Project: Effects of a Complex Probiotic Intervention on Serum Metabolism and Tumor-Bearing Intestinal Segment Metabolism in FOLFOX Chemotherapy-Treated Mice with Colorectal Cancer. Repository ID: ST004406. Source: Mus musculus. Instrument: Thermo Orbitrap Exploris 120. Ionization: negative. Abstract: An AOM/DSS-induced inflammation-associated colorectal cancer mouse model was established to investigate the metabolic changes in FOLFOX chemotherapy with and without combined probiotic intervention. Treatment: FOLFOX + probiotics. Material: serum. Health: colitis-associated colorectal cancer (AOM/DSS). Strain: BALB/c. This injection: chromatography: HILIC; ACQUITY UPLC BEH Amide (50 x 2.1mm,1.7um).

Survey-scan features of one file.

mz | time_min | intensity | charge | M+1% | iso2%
791.580 | 1.70 | 2.2e6 | 1 | 75 | 52
737.535 | 1.71 | 2.9e8 | 1 | 43 | 39
103.040 | 1.71 | 1.9e8 | 1 | 5 | 1
735.518 | 1.71 | 3.9e7 | 1 | 43 | -
199.037 | 1.71 | 3.9e7 | 1 | 6 | 33
300.038 | 1.71 | 3.5e7 | 1 | 9 | -
765.562 | 1.71 | 2.5e7 | 1 | 40 | 38
763.548 | 1.71 | 1.7e7 | - | - | -
723.518 | 1.71 | 1.0e7 | 1 | 38 | 35
139.984 | 1.71 | 9.0e6 | - | - | -
687.538 | 1.71 | 7.9e6 | 1 | 45 | 11
811.465 | 1.71 | 4.0e6 | 1 | 33 | 71
795.492 | 1.71 | 3.9e6 | 1 | 40 | 78
283.190 | 1.71 | 3.8e6 | 1 | 15 | -
82.170 | 1.71 | 3.6e6 | - | - | -
751.549 | 1.71 | 3.0e6 | 1 | 43 | 37
764.552 | 1.72 | 2.1e7 | - | - | -
298.068 | 1.72 | 5.4e6 | 1 | 11 | 33
285.206 | 1.72 | 4.9e6 | 1 | 21 | -
263.058 | 1.72 | 4.6e6 | - | - | -
395.098 | 1.72 | 4.0e6 | 1 | 16 | -
381.145 | 1.72 | 2.5e6 | - | - | -
602.299 | 1.73 | 1.6e7 | 1 | 32 | 34
223.081 | 1.73 | 4.7e6 | - | - | -
242.996 | 1.73 | 3.9e6 | 1 | 9 | -
345.169 | 1.73 | 3.6e6 | 1 | 28 | -
789.609 | 1.73 | 3.5e6 | 1 | 50 | -
283.986 | 1.73 | 2.5e6 | 1 | 12 | -
226.011 | 1.73 | 2.3e6 | - | - | -
805.604 | 1.74 | 7.8e6 | 1 | 46 | 11
181.028 | 1.74 | 2.5e6 | - | - | -
180.033 | 1.75 | 6.7e6 | - | - | -
577.299 | 1.75 | 3.9e6 | - | - | -
178.050 | 1.75 | 3.3e6 | - | - | -
761.578 | 1.76 | 1.2e8 | 1 | 45 | 11
183.081 | 1.76 | 3.8e7 | 1 | 9 | -
759.562 | 1.76 | 1.8e7 | 1 | 48 | -
261.042 | 1.76 | 1.7e7 | 1 | 11 | 5
84.620 | 1.76 | 5.3e6 | - | - | -
188.092 | 1.76 | 3.6e6 | - | - | -
